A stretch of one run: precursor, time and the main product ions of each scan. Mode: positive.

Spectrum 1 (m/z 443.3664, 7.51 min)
205.1256 55
208.9160 66
251.1944 48
271.0612 49
317.0819 54
380.0576 49
399.2504 52
404.8117 55
407.1972 57
416.3868 55
441.2649 84
441.2938 62
441.4305 57
441.7596 100

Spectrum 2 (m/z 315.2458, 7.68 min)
144.0436 43
151.1475 39
175.0625 69
182.9269 41
187.0620 38
188.0730 35
193.0195 36
199.1405 35
214.0904 70
240.2358 35
248.9046 39
256.2596 100
267.1744 38
313.2098 85

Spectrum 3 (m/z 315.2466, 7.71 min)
105.9569 28
164.0028 28
174.0542 27
175.0602 61
188.0671 27
229.8556 24
230.1345 29
244.2616 29
295.6980 27
296.3322 45
297.3357 26
312.8452 31
313.2145 100
313.3596 36

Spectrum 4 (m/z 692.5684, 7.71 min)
109.1005 8
111.1202 8
216.0804 7
237.2267 8
239.2361 12
276.9242 7
311.2565 10
313.2763 14
549.4862 52
550.4943 34
551.5002 100
552.5054 21
553.5129 18
690.5000 9

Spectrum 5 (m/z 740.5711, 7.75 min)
113.9971 51
127.1560 47
195.0065 47
223.1297 58
371.8595 62
389.3181 46
399.7873 45
506.7708 47
542.7831 47
564.5021 48
577.5262 63
599.5026 63
736.3389 48
738.5014 100

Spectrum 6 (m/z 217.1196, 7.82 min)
109.0969 42
128.9529 39
135.0030 39
150.0849 34
161.0878 34
167.0385 33
171.9680 35
174.9923 39
175.9095 33
176.9693 30
183.0180 41
205.1030 30
214.1540 38
215.1272 100

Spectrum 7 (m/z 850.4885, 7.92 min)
95.0824 62
197.1178 62
386.7936 83
438.6956 76
458.3693 62
633.2845 58
687.2636 59
711.3348 62
782.4958 59
783.9938 61
808.0015 72
847.4911 58
848.4185 100
848.5191 72

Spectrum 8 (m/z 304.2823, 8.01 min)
82.0582 43
88.9039 57
111.1136 42
141.0973 43
183.9100 58
225.9742 45
232.9302 57
261.9825 48
263.0851 49
297.2047 48
301.1211 44
301.7567 55
302.1791 51
302.2111 100

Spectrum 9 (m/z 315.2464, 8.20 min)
72.9669 48
87.8752 49
146.0571 64
147.0631 49
183.0854 48
195.0202 48
199.1486 48
202.0908 54
205.8732 48
297.3217 49
305.6649 50
310.7614 59
313.2115 100
313.2814 61

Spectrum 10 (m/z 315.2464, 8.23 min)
150.0803 38
174.0620 35
175.0599 100
176.0654 38
189.0746 36
229.1261 35
257.1872 40
288.7119 42
296.3370 35
297.3391 37
313.0978 37
313.1760 57
313.2129 68
313.2781 35

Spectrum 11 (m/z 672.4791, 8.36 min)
97.1016 32
268.1156 28
311.2080 26
369.3025 29
403.3137 28
483.2633 27
539.4114 28
545.3148 33
583.8210 28
601.3669 26
669.4172 28
669.9542 100
670.4688 61
670.9603 40

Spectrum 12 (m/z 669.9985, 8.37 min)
106.9466 45
144.0725 43
276.1539 81
289.1693 43
394.3494 49
421.2465 43
530.5203 43
601.3654 44
621.9078 48
659.9720 53
661.9489 95
667.4087 58
667.4835 48
667.9792 100

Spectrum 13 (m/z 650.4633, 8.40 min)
115.0325 13
199.0904 15
210.1151 13
265.1688 14
309.1826 21
313.3100 13
333.2603 14
362.2172 13
619.7019 14
642.2773 13
645.9648 15
647.9398 100
648.4440 50
648.9461 20

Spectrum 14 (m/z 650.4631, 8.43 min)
131.0725 14
188.0980 14
254.1406 13
262.1385 14
276.1582 16
322.2919 18
405.7072 13
607.8079 14
637.9133 16
639.4264 16
647.5750 14
647.9486 100
648.4372 49
648.9483 32

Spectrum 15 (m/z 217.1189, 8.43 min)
50.0380 47
116.0656 57
146.8322 53
187.8934 57
199.1775 56
215.1257 100
215.1695 47

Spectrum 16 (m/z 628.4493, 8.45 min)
177.1084 27
221.1396 28
254.1403 27
276.1508 29
464.9428 24
477.9420 25
595.8539 25
614.4680 31
617.4136 62
618.4102 39
618.9348 26
625.9316 91
626.4351 100
626.9318 89

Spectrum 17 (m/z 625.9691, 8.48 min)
141.1619 40
258.9174 52
265.9699 39
272.0825 39
288.9226 40
357.3489 38
377.2127 45
434.8685 39
522.5174 44
618.4265 100
623.0056 40
623.3754 55
623.4509 50
623.9565 50

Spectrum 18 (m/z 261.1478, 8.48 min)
62.0772 42
107.9677 32
140.9445 37
175.0664 100
176.0677 38
184.9648 35
188.0701 43
216.9272 31
217.1705 46
231.9243 51
237.0678 41
259.0793 39
259.1220 40
259.2152 32

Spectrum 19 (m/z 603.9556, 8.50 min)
166.0919 68
173.0798 58
177.1106 63
246.8787 64
269.1467 67
344.7492 61
377.2094 76
456.9551 55
483.2946 55
588.2247 55
593.4235 64
595.3973 90
595.9083 100
596.4238 56

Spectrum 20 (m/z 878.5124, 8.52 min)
204.0825 41
293.1626 45
323.3612 44
523.1641 41
577.5031 61
622.8376 42
644.2972 51
694.9211 51
724.8456 48
743.7974 44
783.5651 41
785.4599 41
846.5732 48
876.4521 100

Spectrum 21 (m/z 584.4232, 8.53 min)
95.0851 41
155.0923 58
177.1092 41
232.1338 48
254.1502 49
312.1889 41
334.2060 45
556.8437 47
573.3868 63
573.8928 82
574.3979 41
581.8973 85
582.4060 100
582.8922 53

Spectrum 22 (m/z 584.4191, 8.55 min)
210.1155 19
221.1395 15
232.1344 15
276.1611 16
298.1611 15
388.7791 26
432.7928 15
441.3242 16
461.2625 24
573.3922 50
573.8945 40
581.9055 100
582.4041 96
582.9069 41

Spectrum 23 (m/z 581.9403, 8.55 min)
144.0735 83
278.7197 57
309.7258 48
321.1182 45
402.8433 60
440.7392 47
510.7641 51
544.2016 48
570.9153 55
572.4062 50
573.3918 72
573.8929 100
579.4338 50
579.9192 56

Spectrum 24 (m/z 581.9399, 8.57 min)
144.0804 29
166.9907 27
177.1095 46
189.1012 27
210.1127 45
254.1373 26
408.3171 27
411.2977 29
476.3305 29
571.9319 27
573.3877 100
573.8862 58
579.9061 29
580.4285 27

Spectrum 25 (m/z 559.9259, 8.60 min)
166.0917 44
177.1130 84
188.1039 68
220.9404 36
232.1248 37
276.1495 57
291.2445 36
311.3003 41
439.2542 36
516.5455 51
551.3750 100
551.8806 47
552.3845 59
557.4124 45

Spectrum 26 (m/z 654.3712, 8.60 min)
239.0468 11
285.0099 5
337.0245 14
393.0842 27
394.0909 7
525.1768 32
526.1827 10
527.1801 5
581.2432 34
582.2434 21
637.3054 100
638.3070 42
639.3067 5
651.2371 5

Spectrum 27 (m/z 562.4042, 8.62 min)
103.0751 21
210.1129 26
228.1737 26
232.1287 26
274.2074 24
367.2876 24
439.7637 25
550.8693 21
551.3801 43
551.8820 38
559.4138 39
559.8899 67
560.3911 100
560.8867 30

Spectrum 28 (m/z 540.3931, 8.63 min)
210.1215 36
254.1536 21
320.1936 29
392.9335 22
410.2979 23
417.2422 25
417.7473 21
417.7757 20
529.4090 20
529.8654 27
537.4095 22
537.5732 23
537.8776 100
538.3746 31

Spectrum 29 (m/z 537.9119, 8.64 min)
128.9492 33
188.1055 61
210.1128 35
246.7257 37
265.1647 37
300.7195 48
309.1870 36
309.7085 39
449.7574 39
482.8624 35
529.3676 100
530.3557 34
535.3962 56
536.3094 45

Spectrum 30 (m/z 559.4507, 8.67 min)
136.9298 75
173.0803 86
177.1109 100
190.2359 82
193.9643 77
204.1624 89
270.9717 75
288.9234 75
319.1820 89
320.8763 77
365.3532 89
402.0895 77
544.2674 86
557.3542 91

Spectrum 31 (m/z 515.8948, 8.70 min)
166.0874 60
178.0792 34
188.1037 61
254.1425 41
302.0644 33
312.0388 34
331.1696 40
379.1505 37
384.2351 53
395.2315 100
395.7307 36
507.3506 97
507.8467 75
508.3551 76

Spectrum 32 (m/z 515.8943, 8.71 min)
166.0870 100
226.9557 42
232.1241 70
276.1623 44
298.1658 52
320.1789 42
329.1957 55
395.2279 80
395.7348 66
507.3528 98
507.8475 46
508.3521 63
513.3212 43
514.0586 42

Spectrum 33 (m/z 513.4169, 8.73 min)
166.0875 32
177.1143 30
210.1135 30
232.0589 35
291.2455 35
298.1726 32
351.7162 31
395.2351 55
445.3899 29
505.2232 33
507.3479 100
507.8498 33
510.4527 36
511.3149 36

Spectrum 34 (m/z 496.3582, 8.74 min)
157.1266 59
181.0950 59
232.1302 100
263.1462 55
322.2321 59
322.7512 70
362.2272 55
373.2133 67
373.7129 56
409.1757 54
417.7813 58
485.8544 100
493.3025 78
494.3458 81

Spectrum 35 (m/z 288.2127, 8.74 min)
47.9520 19
144.1141 14
160.1292 23
175.0625 88
176.0641 25
186.0542 43
186.9303 15
188.0719 21
189.0822 16
208.7660 15
230.2108 15
273.2077 15
286.1800 100
286.3037 35

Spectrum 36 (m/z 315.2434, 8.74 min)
125.0972 60
174.0536 72
175.0647 94
178.0687 51
188.0757 60
188.1046 74
238.1945 51
255.9467 60
256.1346 51
264.2512 77
271.2805 63
276.8705 53
313.2057 90
313.3597 100

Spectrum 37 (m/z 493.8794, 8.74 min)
210.1163 86
232.1255 25
254.1355 44
300.2413 24
320.1826 28
373.2104 76
378.2161 25
382.3112 25
481.2829 36
483.3629 25
485.3403 96
485.8377 100
486.3354 38
492.3766 24

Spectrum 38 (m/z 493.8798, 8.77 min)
166.0846 28
177.1078 26
188.0992 26
232.1273 45
284.2625 24
298.1693 25
374.2118 40
429.3782 23
471.3560 23
478.0277 24
482.2722 24
485.3385 100
485.8407 65
491.2971 23

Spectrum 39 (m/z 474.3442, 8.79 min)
133.9821 18
166.0925 18
188.0989 21
232.1265 29
254.1524 24
301.2174 17
351.2721 17
386.9074 18
459.2733 22
463.3292 23
463.8224 29
465.3313 17
471.3634 100
472.3681 81

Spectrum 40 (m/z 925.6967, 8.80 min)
146.9800 10
437.1389 8
473.8339 9
550.6744 9
678.9424 8
719.4583 9
722.5036 11
789.9990 11
790.9917 10
895.5711 10
921.7009 20
922.0095 100
923.0068 40
924.0181 18

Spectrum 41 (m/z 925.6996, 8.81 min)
189.1317 8
301.2110 8
360.1996 9
573.4236 8
629.2165 8
678.9602 9
789.9875 10
920.7115 8
921.4423 8
921.6926 15
922.0095 100
923.0058 41
923.3639 10
923.7057 9

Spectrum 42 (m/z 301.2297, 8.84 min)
96.0891 8
138.1410 9
162.1212 9
188.9922 8
221.2248 10
235.1453 9
239.2332 15
240.2436 12
247.0483 8
257.2462 43
258.2509 100
259.2524 12
276.2656 12
299.1060 9

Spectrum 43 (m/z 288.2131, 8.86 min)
108.0674 8
155.1448 8
158.0580 8
160.1436 9
175.0636 52
176.0683 14
186.0554 32
188.0732 22
189.0790 20
190.0824 12
221.0768 8
286.1122 8
286.1826 100
286.3095 11

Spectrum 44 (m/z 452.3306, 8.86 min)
166.0949 78
273.0328 59
284.2686 59
315.3618 65
317.9429 61
322.7434 69
329.1826 65
353.1987 56
388.2742 60
414.2335 69
441.3020 100
442.8146 60
449.3114 67
449.8323 56

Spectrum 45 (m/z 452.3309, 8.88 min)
133.0890 76
144.0769 94
182.9981 72
239.2393 75
311.1430 72
321.9469 67
333.1929 72
403.0402 100
435.5344 73
441.3078 88
441.8063 70
442.3250 67
449.2567 70
450.2483 67

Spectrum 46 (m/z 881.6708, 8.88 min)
184.0764 100
215.8569 63
241.0709 57
337.8361 63
451.2115 57
553.2874 82
694.2205 62
723.4716 56
788.5770 58
816.5627 53
874.8925 56
878.6510 54
878.7516 57
879.7283 53

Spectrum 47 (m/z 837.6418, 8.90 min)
248.0271 75
266.0415 100
558.5981 46
566.9386 48
575.4984 57
699.9205 46
709.4860 47
739.5135 50
755.4523 49
770.8869 49
833.6282 71
834.2379 46
834.6381 74
835.6414 58

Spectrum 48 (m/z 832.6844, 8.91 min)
134.9950 61
226.8746 48
226.9645 49
315.0263 63
475.2251 100
492.8882 52
540.7183 51
604.0638 58
656.1972 49
790.8976 49
792.4988 51
801.3736 52
815.6136 74
830.5040 74

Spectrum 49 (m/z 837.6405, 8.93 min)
134.1201 79
226.9493 100
259.9983 77
266.0370 95
271.1619 79
297.1593 82
362.9234 93
465.1719 84
500.1811 92
691.3500 92
833.6393 87
834.5497 98
834.6224 90
836.0367 79

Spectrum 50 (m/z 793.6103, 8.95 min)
146.9824 59
192.0021 50
198.9286 52
198.9756 100
210.9736 66
223.0873 50
477.2659 49
505.1645 51
516.2755 49
539.1047 50
549.4865 71
721.5837 53
727.4428 62
791.4831 60

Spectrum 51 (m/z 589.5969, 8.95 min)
109.0605 7
177.1112 8
233.8626 8
289.3400 7
303.1365 7
306.2767 100
307.2809 13
309.2102 11
309.2402 8
310.1804 7
353.0567 7
525.2906 9
541.8987 7
587.4596 7

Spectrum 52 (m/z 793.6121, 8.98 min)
121.1015 37
138.1155 38
175.1573 41
176.0697 38
198.9741 81
231.0840 43
393.4240 41
447.8414 39
487.2331 38
540.6819 39
549.4937 51
769.6453 44
790.6147 70
791.4839 100

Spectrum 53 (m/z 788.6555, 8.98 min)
109.1001 61
177.1035 63
184.0851 67
219.1761 61
313.2880 68
406.3206 62
432.1614 58
467.1878 58
471.2133 59
549.4773 100
707.4955 58
747.2830 67
771.5806 67
786.5255 70

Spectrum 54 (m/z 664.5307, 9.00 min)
95.0874 10
109.1021 10
141.1626 10
272.1397 10
282.2798 11
325.1791 11
328.7807 10
341.2205 10
379.2475 10
379.7398 11
379.7708 13
411.0249 10
523.4712 100
524.4673 24

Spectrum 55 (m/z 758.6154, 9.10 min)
102.0132 7
122.1037 7
125.0010 12
166.0663 11
183.8114 6
184.0739 100
185.9858 10
225.0107 6
328.2384 7
413.2110 14
441.2310 8
506.2549 7
755.4474 9
756.4529 8

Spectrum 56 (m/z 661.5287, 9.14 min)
282.2782 19
314.3013 18
378.7416 21
378.7961 21
387.7592 22
417.2868 19
446.3074 19
449.2041 19
523.4703 100
524.4775 39
524.5204 19
524.5523 19
631.4969 20
658.5276 19

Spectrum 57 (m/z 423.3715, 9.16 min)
137.1088 42
169.1418 34
178.1262 32
192.9593 36
197.2364 35
202.1116 40
226.1760 34
266.0934 34
306.7563 34
336.1689 51
351.1886 33
386.7610 40
420.2268 35
421.2283 100

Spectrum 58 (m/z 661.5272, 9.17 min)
128.9536 30
147.0856 32
225.1806 34
244.1630 29
251.8176 36
285.2414 32
311.2577 29
431.7086 30
513.0281 32
523.4753 77
524.4803 100
545.7108 30
642.4496 33
649.8593 31

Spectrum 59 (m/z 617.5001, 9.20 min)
128.9535 91
181.8043 89
200.1223 100
330.2238 82
413.2688 86
490.3319 87
543.8948 84
574.4274 82
600.4676 93
602.5318 80
614.3478 91
615.0949 87
615.4750 80
615.5391 79

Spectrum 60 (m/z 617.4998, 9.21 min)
127.1120 66
181.9842 73
219.0396 79
244.1227 67
266.1617 67
279.1516 67
489.8300 67
544.4056 67
557.4446 77
574.1607 83
585.3569 66
594.8272 69
614.3370 100
614.4440 76

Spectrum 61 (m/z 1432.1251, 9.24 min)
253.0695 11
561.3977 12
575.5064 100
576.5035 58
577.5164 59
578.5202 11
711.4193 16
712.4811 21
712.5236 24
714.5123 17
716.5287 19
718.5331 12
719.5409 11
761.4915 12

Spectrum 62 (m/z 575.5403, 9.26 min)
108.0939 5
159.0396 5
268.9018 5
316.2270 4
338.1677 5
427.3333 5
461.8293 5
470.0282 5
540.8967 5
553.6878 5
559.0098 5
573.2959 5
573.3455 5
573.4328 100

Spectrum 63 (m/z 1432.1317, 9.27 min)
223.1697 8
549.4816 10
575.5011 100
576.5043 34
577.5144 26
578.5263 17
712.4977 11
714.4844 12
716.5162 16
717.5335 9
740.5253 14
762.5076 8
1428.7767 9
1428.9955 8

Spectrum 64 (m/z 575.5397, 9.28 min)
97.1037 6
147.0542 8
191.1917 7
211.1290 6
237.1166 6
288.2062 7
309.1621 8
382.2897 6
423.7788 9
553.3556 6
572.0266 6
573.3291 6
573.4322 100
573.5291 7

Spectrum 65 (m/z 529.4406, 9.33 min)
219.1783 69
251.2563 58
276.2010 80
332.9453 77
441.3245 56
479.7152 72
507.5587 76
526.2729 69
526.3083 83
526.3414 66
526.5494 72
527.2811 72
527.3434 76
527.4190 100

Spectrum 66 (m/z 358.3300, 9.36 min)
137.1301 46
178.1133 43
237.1049 46
265.1633 57
267.2682 84
285.2790 100
301.1340 45
306.8650 44
313.1992 48
320.1959 56
338.3625 45
341.3061 90
342.3121 88
356.3464 48

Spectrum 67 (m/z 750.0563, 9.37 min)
109.0998 34
144.0778 47
185.9327 33
221.1358 34
339.3001 52
385.2342 92
386.2379 37
387.2394 79
462.3223 38
575.5015 100
576.5026 47
577.5159 79
578.5197 46
748.0283 33

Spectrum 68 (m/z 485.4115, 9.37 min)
129.9930 57
146.9147 67
230.7508 53
242.7944 65
262.0395 57
281.8447 53
293.9097 51
319.1322 60
415.7368 69
441.2956 61
452.2723 75
474.7907 57
480.1689 65
482.2640 100

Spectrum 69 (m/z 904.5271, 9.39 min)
162.0704 61
220.9553 54
239.2390 62
288.9200 62
364.1865 63
370.2451 71
415.2136 54
485.2705 63
549.4741 61
552.5192 67
827.0225 57
899.8140 56
901.7011 72
902.4700 100

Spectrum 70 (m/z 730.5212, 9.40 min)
184.0723 100
185.0750 9
188.1068 7
314.7434 7
457.3389 7
549.4851 10
575.4962 9
590.5203 9
719.9973 9
727.0448 8
727.4594 33
727.9982 55
728.4949 52
728.9966 30

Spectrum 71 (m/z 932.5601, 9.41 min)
197.9809 65
224.1999 78
226.9522 86
292.9996 92
358.3098 69
466.8641 89
478.2220 72
487.3593 80
511.9167 80
574.2048 68
646.5225 72
734.4753 89
866.5894 72
928.4672 100

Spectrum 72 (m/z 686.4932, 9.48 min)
121.1033 4
177.1140 4
237.2217 3
239.2364 3
280.2634 4
311.2588 3
313.2793 4
549.4866 100
550.4920 30
683.4371 13
683.9708 18
684.4542 8

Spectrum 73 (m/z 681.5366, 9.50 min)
135.0091 43
144.0754 100
166.0901 78
169.1939 53
177.1150 76
199.0966 42
276.1582 43
333.2469 47
443.7273 49
525.3059 42
527.3921 47
537.4791 41
622.4958 44
675.4463 72

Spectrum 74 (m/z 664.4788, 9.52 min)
253.2981 10
337.2692 10
351.1150 9
380.2875 12
402.8121 11
523.4734 41
524.4692 12
532.7247 10
653.4492 15
657.6193 12
661.9545 100
662.0915 10
662.4575 61
662.9584 34

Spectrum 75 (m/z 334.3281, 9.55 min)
191.1620 43
226.9464 44
232.7562 53
249.9181 51
295.1768 41
332.1295 100

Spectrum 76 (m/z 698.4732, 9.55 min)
271.9785 9
385.2372 13
400.2606 7
553.5024 14
557.4650 8
561.4963 8
642.4063 8
649.4303 10
664.4357 100
664.9379 75
665.0954 8
665.4363 19
665.9365 15
695.2429 7

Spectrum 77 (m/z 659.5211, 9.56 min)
144.0732 50
177.1058 49
205.0677 51
221.1368 51
333.9850 48
377.2148 100
507.2797 85
523.4681 67
588.3277 48
653.4457 82
653.9520 76
654.1337 48
654.4395 54
657.3672 50

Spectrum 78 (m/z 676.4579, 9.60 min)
140.0747 7
199.1727 7
233.1753 7
291.2276 11
472.3317 7
537.4886 9
563.7354 7
613.9082 7
621.4048 9
642.4202 100
642.9232 77
643.4172 18
643.9244 16
657.7471 7

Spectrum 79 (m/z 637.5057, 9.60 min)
133.0839 64
144.0766 66
225.1514 35
285.2321 36
391.2281 37
499.3450 45
505.7930 39
590.3708 38
628.9418 45
629.9542 69
630.4547 54
631.4355 100
631.9306 62
634.4550 42

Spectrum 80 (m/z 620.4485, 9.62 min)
166.0878 17
175.1015 9
232.1280 10
265.1653 17
276.1464 9
309.6841 10
483.2772 15
598.3060 9
609.4058 12
609.9229 10
610.4191 12
617.9317 100
618.4298 53
618.9309 34

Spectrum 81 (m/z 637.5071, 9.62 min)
158.8944 40
166.0921 38
177.1161 40
215.1321 37
226.9551 53
265.1567 36
287.1404 39
336.2757 37
501.9399 43
631.4378 100
631.9281 55
633.9009 37
634.4550 86
635.4152 37

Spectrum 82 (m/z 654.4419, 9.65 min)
226.9524 8
272.7067 6
351.2111 6
380.9062 7
620.0300 6
620.4123 100
620.9132 57
620.9699 8
621.4090 33
621.9155 11
622.0580 7
622.4254 9
628.3891 7
644.6103 6

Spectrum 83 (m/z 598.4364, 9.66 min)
133.0864 29
199.1231 14
221.1403 20
314.2451 20
380.7817 15
461.2737 16
472.2900 19
587.4061 37
587.9071 74
588.4078 23
595.3785 53
595.9150 100
596.4180 69
596.9254 17

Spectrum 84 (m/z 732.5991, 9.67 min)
167.9827 18
171.0439 12
184.0724 100
185.9847 14
237.2227 13
299.2063 11
313.9384 14
413.2079 11
478.2321 14
479.2375 12
575.5044 12
729.4667 11
730.4515 14
730.5344 26

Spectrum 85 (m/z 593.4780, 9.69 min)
133.0865 23
177.1107 29
188.1064 23
253.2869 32
254.1470 32
422.4079 20
481.2587 20
573.3955 20
584.9276 33
585.4357 24
585.9315 21
587.4039 72
587.9081 100
591.4257 21

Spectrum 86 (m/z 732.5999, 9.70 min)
124.9942 9
184.0736 100
186.0843 9
413.2021 10
416.2393 12
435.2009 10
437.1997 9
480.2456 14
589.5173 16
702.4629 8
728.4496 16
729.4604 11
730.5431 11
730.6155 9

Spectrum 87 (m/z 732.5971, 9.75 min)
153.1235 7
164.0077 14
167.9837 13
184.0734 100
185.0801 18
195.0738 8
301.2008 11
437.2076 10
478.2273 9
563.4924 9
574.3080 8
591.5226 8
728.4646 9
730.5457 16

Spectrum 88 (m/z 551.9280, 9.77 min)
210.1124 19
243.1465 21
297.3127 25
341.3465 36
344.2845 19
380.2731 29
402.3119 19
536.2558 19
543.3801 74
543.8836 100
544.3759 30
549.8505 20
549.9211 23
550.3520 22

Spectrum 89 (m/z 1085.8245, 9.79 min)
161.0204 69
242.9240 59
265.9602 61
271.1282 63
442.3106 61
451.2772 59
549.4767 58
576.5130 65
760.4689 80
761.4797 93
816.9289 73
937.5137 70
996.6983 65
1083.7865 100

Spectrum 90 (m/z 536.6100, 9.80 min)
199.2000 70
200.9478 58
254.1530 90
283.0644 57
284.2945 100
284.3245 76
306.2440 70
326.7185 61
364.7287 70
368.4354 81
515.4462 62
532.8790 76
533.8762 59
534.5133 66

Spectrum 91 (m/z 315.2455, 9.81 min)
106.0884 67
135.1217 69
146.0666 69
174.0548 75
175.0607 97
187.0598 72
187.9535 68
188.0626 68
237.8831 67
266.2784 65
272.2007 81
313.2028 100
313.2463 75
313.3552 97

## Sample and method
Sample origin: Pseudomonas
Instrument: maXis
Preparation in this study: Bacterial cultures extracted with ethyl acetate or methanol; LC-MS on a maXis qTOF.
Extract: methanol
Data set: Pseudomonas Isolates HumanLung CF
Accession: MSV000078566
